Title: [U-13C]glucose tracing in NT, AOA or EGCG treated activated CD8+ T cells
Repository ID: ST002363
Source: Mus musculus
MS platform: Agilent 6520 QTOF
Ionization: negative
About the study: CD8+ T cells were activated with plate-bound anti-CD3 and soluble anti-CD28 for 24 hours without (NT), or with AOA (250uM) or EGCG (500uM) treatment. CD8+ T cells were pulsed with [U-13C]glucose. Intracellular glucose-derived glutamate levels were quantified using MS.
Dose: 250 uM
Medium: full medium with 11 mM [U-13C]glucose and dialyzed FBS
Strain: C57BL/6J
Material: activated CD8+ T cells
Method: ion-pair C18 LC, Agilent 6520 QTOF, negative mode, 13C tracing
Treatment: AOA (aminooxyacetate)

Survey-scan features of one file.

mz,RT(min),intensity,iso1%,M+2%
894.844,6.21,1.1e4,-,-
929.900,6.27,6.9e3,-,-
589.960,6.27,9.6e3,21,-
725.938,6.27,8.7e3,-,-
386.004,6.27,7.0e3,19,10
657.951,6.28,9.4e3,20,11
793.922,6.28,8.4e3,-,-
861.909,6.28,8.0e3,-,-
997.885,6.28,5.8e3,-,-
318.017,6.28,5.5e3,-,-
453.991,6.28,8.1e3,-,-
182.043,6.28,5.8e3,9,-
966.002,6.28,1.4e4,23,5
1132.799,6.32,9.2e3,-,-
894.843,6.32,8.4e3,21,-
589.900,6.32,6.6e3,42,-
1268.773,6.32,5.6e3,35,12
793.865,6.32,5.4e3,36,-
1098.806,6.32,5.4e3,26,-
1200.787,6.32,7.1e3,-,-
962.830,6.32,6.9e3,-,-
1030.819,6.32,5.9e3,-,-
657.889,6.32,5.7e3,44,-
521.913,6.33,6.1e3,-,-
725.876,6.33,5.4e3,42,-
861.851,6.33,4.9e3,33,-
112.986,6.34,2.4e5,3,-
180.973,6.34,3.9e4,-,-
317.951,6.34,5.9e3,32,-
968.340,6.34,5.0e3,26,-
934.348,6.34,4.6e3,30,-
1143.820,6.35,6.1e3,24,13
900.353,6.35,5.4e3,28,-
1211.806,6.35,5.3e3,31,11
735.893,6.35,1.8e4,17,11
803.881,6.35,1.5e4,17,12
871.869,6.35,1.4e4,19,12
939.856,6.35,1.3e4,22,11
1007.843,6.35,9.7e3,23,13
1075.831,6.35,8.4e3,24,11
531.931,6.36,2.4e4,12,9
599.919,6.36,2.4e4,12,8
667.906,6.36,2.3e4,14,10
463.944,6.36,2.4e4,12,7
882.889,6.36,6.2e3,31,20
1018.864,6.36,4.9e3,32,13
327.969,6.36,3.0e4,8,6
395.956,6.36,2.8e4,10,7
746.915,6.36,9.2e3,19,15
814.902,6.36,8.4e3,-,-
950.877,6.36,6.4e3,21,17
124.007,6.37,8.9e4,3,5
191.994,6.37,6.2e4,5,6
259.982,6.37,2.3e4,7,6
271.004,6.37,1.3e4,8,-
542.953,6.37,9.8e3,14,13
406.978,6.37,9.4e3,10,12
610.940,6.37,9.3e3,16,14
474.965,6.37,9.2e3,-,-
678.927,6.37,9.2e3,16,13
338.990,6.37,6.0e3,-,-
187.091,6.37,5.0e4,-,-
301.084,6.38,1.0e4,-,-
181.071,6.38,1.0e4,-,-
233.096,6.38,6.0e3,-,-
102.957,6.39,5.6e3,-,-
752.820,6.40,5.4e3,-,-
820.806,6.40,5.1e3,23,-
548.857,6.40,8.9e3,-,-
616.845,6.40,8.1e3,-,-
684.833,6.40,6.6e3,-,-
458.888,6.40,1.0e4,11,-
526.876,6.40,7.1e3,-,-
690.799,6.40,5.1e3,-,-
390.901,6.41,1.3e4,7,3
668.816,6.41,4.9e3,13,-
532.841,6.42,7.7e3,-,-
600.829,6.42,6.5e3,-,-
322.913,6.42,1.6e4,-,-
118.041,6.43,1.5e4,-,-
274.123,6.43,5.7e3,-,-
185.076,6.43,1.1e5,-,-
92.034,6.43,3.0e4,-,-
167.065,6.43,1.2e4,-,-
184.072,6.43,7.1e3,-,-
61.021,6.43,6.9e3,-,-
74.024,6.43,5.1e3,-,-
299.069,6.44,4.7e4,3,3
231.081,6.44,4.0e4,2,4
254.926,6.44,2.4e4,-,-
123.048,6.44,1.3e4,-,-
149.055,6.44,7.2e3,-,-
464.854,6.44,9.1e3,-,-
105.037,6.44,5.8e3,-,-
606.795,6.45,6.5e3,-,-
396.867,6.45,8.4e3,-,-
232.944,6.45,1.6e4,4,-
328.880,6.46,9.5e3,-,-
374.885,6.46,6.8e3,-,-
470.821,6.46,8.4e3,-,-
732.721,6.46,5.1e3,-,-
164.957,6.47,6.3e4,-,-
448.839,6.47,9.5e3,-,-
538.807,6.47,9.2e3,-,-
680.750,6.47,6.0e3,10,-
544.774,6.47,5.0e3,-,-
426.856,6.47,1.0e4,-,-
522.792,6.47,9.9e3,-,-
352.903,6.47,9.8e3,-,-
710.738,6.47,5.1e3,-,-
306.898,6.47,1.2e4,-,-
642.751,6.48,1.0e4,-,-
284.915,6.48,2.5e4,-,-
620.768,6.48,1.7e4,-,-
658.766,6.48,6.7e3,-,-
266.905,6.48,6.6e3,-,-
784.692,6.48,6.0e3,-,-
500.809,6.49,1.3e4,-,-
358.869,6.49,1.1e4,-,-
762.710,6.49,1.1e4,-,-
404.874,6.49,9.8e3,-,-
882.670,6.49,5.2e3,-,-
478.827,6.49,1.8e4,-,-
740.727,6.49,1.1e4,-,-
549.797,6.49,5.2e3,-,-
609.779,6.49,4.8e3,-,-
598.787,6.49,2.3e4,4,3
718.745,6.49,1.6e4,-,-
860.687,6.49,6.3e3,-,-
707.755,6.49,5.0e3,-,-
838.704,6.50,9.5e3,-,-
636.784,6.50,9.0e3,10,-
516.825,6.50,7.4e3,-,-
587.796,6.50,7.0e3,-,-
527.817,6.50,6.4e3,12,-
647.776,6.50,6.3e3,-,-
216.928,6.50,8.4e4,-,-
576.804,6.50,4.8e4,2,4
456.846,6.50,3.7e4,-,-
198.917,6.50,2.6e4,-,-
936.680,6.50,1.1e4,9,5
756.744,6.50,6.7e3,17,-
1056.640,6.50,6.1e3,-,-
318.876,6.50,5.1e3,-,-
876.703,6.50,4.9e3,19,26
996.660,6.50,4.8e3,18,21
78.959,6.51,4.9e4,-,-
336.887,6.51,4.8e4,-,-
434.864,6.51,4.4e4,-,-
696.763,6.51,3.5e4,3,-
816.722,6.51,2.1e4,-,-
625.794,6.51,1.4e4,-,-
685.774,6.51,1.2e4,11,-
745.752,6.51,9.2e3,16,-
805.732,6.51,8.5e3,15,-
925.691,6.51,8.5e3,-,-
865.712,6.51,8.0e3,16,-
985.671,6.51,7.0e3,16,-
663.792,6.51,6.3e3,-,-
843.731,6.51,5.7e3,-,-
1045.650,6.51,5.7e3,-,-
96.970,6.51,3.2e5,0,1
194.946,6.51,1.9e5,-,-
176.936,6.51,9.8e4,-,-
314.905,6.51,6.8e4,-,-
554.822,6.51,4.4e4,2,4
674.782,6.51,3.5e4,6,3
794.741,6.51,2.4e4,6,4
914.700,6.51,1.8e4,8,-
614.803,6.51,1.3e4,10,-
734.761,6.51,1.2e4,15,-
565.815,6.51,1.1e4,9,-
210.962,6.51,1.0e4,-,-
1034.659,6.51,1.0e4,10,-
854.721,6.51,8.9e3,15,-
974.679,6.51,7.4e3,18,20
723.770,6.51,6.7e3,-,-
603.812,6.51,5.7e3,-,-
783.751,6.51,5.5e3,-,-
1154.617,6.51,5.1e3,13,-
903.708,6.51,4.9e3,-,-
412.882,6.51,4.9e3,-,-
1094.634,6.51,4.6e3,-,-
191.019,6.51,6.2e3,20,-
291.065,6.51,6.0e3,-,-
283.053,6.52,4.5e5,1,2
292.069,6.52,1.1e5,16,23
111.020,6.52,1.9e4,-,-
295.079,6.52,9.7e3,29,-
193.027,6.52,5.1e3,24,-
282.049,6.52,2.4e4,-,-
221.053,6.53,2.6e5,-,-
223.050,6.53,8.5e4,-,-
220.049,6.53,1.5e4,-,-
379.145,6.53,3.6e4,2,-
378.146,6.53,1.2e4,-,-
762.708,6.53,5.9e3,-,-
222.048,6.53,4.8e3,-,-
185.076,6.53,7.2e4,-,-
231.081,6.53,2.7e4,-,-
92.034,6.53,2.0e4,-,-
123.048,6.53,1.0e4,-,-
118.041,6.53,9.5e3,-,-
167.065,6.53,8.6e3,-,-
222.050,6.53,5.1e3,-,-
184.072,6.53,4.9e3,-,-
446.976,6.53,4.9e3,-,-
112.986,6.54,2.2e5,2,-
299.069,6.54,6.4e4,3,2
254.926,6.55,6.6e3,-,-
248.962,6.56,1.1e4,5,-
154.928,6.59,4.7e3,-,-
955.971,6.59,6.9e3,25,38
292.068,6.62,3.2e4,17,24
191.019,6.62,9.9e3,-,-
193.026,6.62,7.3e3,-,-
111.019,6.62,5.4e3,-,-
505.922,6.62,4.8e3,-,-
214.033,6.62,5.3e3,18,-
266.004,6.63,3.5e4,12,24
385.963,6.63,1.0e4,-,-
246.029,6.63,9.9e3,-,-
287.986,6.63,8.0e3,14,26
407.944,6.63,5.4e3,-,-
457.020,6.64,5.5e3,23,-
244.023,6.64,4.4e4,13,-
315.081,6.64,4.1e4,22,-
317.087,6.64,1.8e4,-,-
130.048,6.64,1.1e4,-,-
319.093,6.64,8.5e3,-,-
318.090,6.64,8.4e3,-,-
337.062,6.64,8.1e3,22,-
146.046,6.64,8.4e5,11,22
149.056,6.64,6.9e4,-,-
150.059,6.64,5.5e4,-,-
128.035,6.64,2.7e4,13,-
102.056,6.64,1.8e4,-,-
151.062,6.64,1.7e4,5,-
103.059,6.65,4.9e3,-,-
448.017,6.66,7.5e3,26,27
328.058,6.66,1.8e4,18,24
306.077,6.66,8.1e5,18,24
310.089,6.66,4.1e4,34,9
657.124,6.66,1.3e4,36,49
635.142,6.67,2.7e4,37,48
639.152,6.67,5.1e3,59,28
426.035,6.68,3.3e4,18,24
382.075,6.68,1.3e4,22,30
404.053,6.68,7.3e3,22,28
545.994,6.69,7.4e3,20,29
194.946,6.70,2.6e4,-,-
176.935,6.70,1.3e4,-,-
96.969,6.70,8.3e4,-,-
78.959,6.70,1.5e4,-,-
314.905,6.70,1.0e4,-,-
216.027,6.70,6.1e3,-,-
118.051,6.71,1.5e4,-,-
434.864,6.71,5.4e3,-,-
238.010,6.71,6.5e3,11,-
216.928,6.71,1.4e4,-,-
336.886,6.71,7.5e3,-,-
456.845,6.72,4.7e3,-,-
248.966,6.73,5.3e3,-,-
198.917,6.74,5.4e3,-,-
164.956,6.75,1.4e4,-,-
108.012,6.75,5.2e3,-,-
955.971,6.76,7.0e3,21,-
191.019,6.79,8.0e3,-,-
193.026,6.79,6.1e3,-,-
371.947,6.80,5.6e3,25,-
251.989,6.80,2.0e4,22,29
88.040,6.82,9.6e3,-,-
291.063,6.82,6.7e3,-,-
407.008,6.82,6.0e3,43,-
132.030,6.82,5.4e5,-,-
134.037,6.82,1.6e5,-,-
133.034,6.82,1.1e5,-,-
135.040,6.82,6.9e4,-,-
287.050,6.82,3.5e4,-,-
289.056,6.82,2.0e4,-,-
136.043,6.82,1.7e4,6,-
115.004,6.82,8.0e3,-,-
230.007,6.82,1.5e4,19,29
288.053,6.82,1.4e4,-,-
290.059,6.82,1.2e4,-,-
172.000,6.84,1.3e4,-,-
216.017,6.86,8.7e3,-,-
164.956,6.88,8.8e3,-,-
955.971,6.89,6.8e3,-,-
112.986,6.89,1.9e5,-,-
68.996,6.90,4.3e4,-,-
306.076,6.92,2.2e4,19,23
189.052,6.92,1.5e4,15,26
213.048,6.92,7.6e3,-,-
174.016,6.93,1.8e4,-,-
203.020,6.93,4.9e3,-,-
243.039,6.94,6.5e4,7,12
383.180,6.94,3.2e4,18,6
265.020,6.94,2.3e4,7,-
1033.988,6.94,1.5e4,24,5
481.164,6.94,7.7e3,22,-
433.071,6.94,7.4e3,18,-
273.087,6.94,6.0e3,-,-
145.062,6.95,7.3e5,6,1
313.113,6.95,5.6e4,12,3
127.051,6.95,2.3e4,-,-
128.038,6.95,6.1e3,-,-
251.063,6.95,1.2e4,-,-
405.143,6.96,1.7e4,-,-
357.049,6.96,1.1e4,-,-
410.100,6.97,1.1e4,-,-
237.092,6.97,9.2e5,-,-
239.089,6.98,5.0e4,9,-
475.191,6.99,4.4e5,21,12
238.094,6.99,9.4e4,-,-
1158.094,6.99,5.6e3,32,-
104.035,6.99,8.7e3,7,-
336.071,7.01,1.1e4,-,-
337.066,7.01,7.0e3,15,5
335.069,7.03,1.0e5,-,-
412.115,7.04,1.6e4,13,8
497.173,7.04,9.5e4,20,12
305.079,7.04,6.2e3,-,-
757.253,7.05,1.5e4,33,-
131.046,7.07,6.2e4,-,-
229.024,7.07,5.4e3,12,-
579.207,7.09,5.3e3,23,12
388.148,7.10,5.2e3,22,11
494.194,7.10,4.5e4,20,10
345.079,7.10,1.1e4,-,-
302.101,7.11,1.5e5,11,4
305.111,7.11,6.9e4,-,-
357.079,7.11,1.8e4,8,-
245.089,7.11,1.0e4,-,-
354.071,7.12,3.8e4,11,5
242.080,7.12,2.5e4,11,4
292.072,7.12,1.5e4,11,34
370.088,7.12,8.2e3,16,7
295.080,7.12,8.1e3,-,-
306.110,7.12,6.7e3,-,-
550.240,7.14,7.5e3,24,12
426.134,7.14,6.3e3,15,-
96.969,7.15,3.6e4,-,-
348.118,7.15,4.9e3,21,37
301.052,7.15,5.0e3,-,-
154.027,7.17,7.4e3,9,-
164.956,7.21,6.0e3,-,-
274.104,7.23,6.9e3,20,-
282.035,7.25,5.2e3,-,-
292.080,7.25,4.3e4,4,6
312.024,7.25,8.1e3,11,-
217.058,7.26,4.1e4,-,-
214.048,7.26,1.1e5,6,4
397.114,7.27,1.1e4,15,6
400.124,7.27,4.9e3,11,-
228.064,7.28,1.3e5,7,2
168.043,7.28,4.6e4,-,-
218.035,7.28,1.2e4,-,-
234.028,7.28,4.7e3,-,-
313.134,7.28,5.1e3,-,-
280.034,7.29,2.6e4,7,-
318.061,7.30,1.9e4,21,-
955.971,7.31,8.9e3,-,-
231.081,7.40,5.5e3,-,-
277.033,7.41,1.3e4,-,-
237.988,7.41,1.1e4,-,-
215.033,7.41,9.8e4,7,31
225.062,7.42,2.1e5,8,2
179.056,7.42,1.8e4,8,2
281.030,7.42,1.5e4,9,-
237.091,7.42,1.3e4,26,9
207.999,7.42,6.3e3,8,-
303.013,7.42,5.4e3,-,-
140.012,7.42,8.8e4,3,1
320.075,7.42,2.0e4,11,3
191.019,7.42,4.9e3,21,-
78.959,7.42,9.4e3,-,-
299.067,7.44,1.6e5,13,4
298.063,7.44,7.8e3,-,-
440.082,7.44,7.6e3,-,-
599.139,7.44,2.6e4,26,10
621.121,7.44,6.4e3,28,16
397.041,7.44,1.4e4,15,-
462.066,7.44,7.8e3,-,-
367.054,7.45,6.1e3,16,-
342.072,7.45,1.6e4,-,-
451.124,7.56,4.8e3,-,-
389.125,7.57,1.0e4,-,-
351.072,7.62,5.6e3,-,-
329.076,7.64,5.2e3,17,-
265.042,7.69,9.4e3,-,-
317.077,7.74,3.5e4,18,7
131.082,7.81,6.9e3,-,-
293.062,7.81,6.1e3,-,-
173.104,7.81,1.3e5,7,1
369.197,7.81,1.9e4,18,3
241.091,7.81,1.3e4,-,-
521.327,7.81,5.3e3,27,-
248.961,7.82,1.9e4,6,-
271.081,7.82,9.6e3,-,-
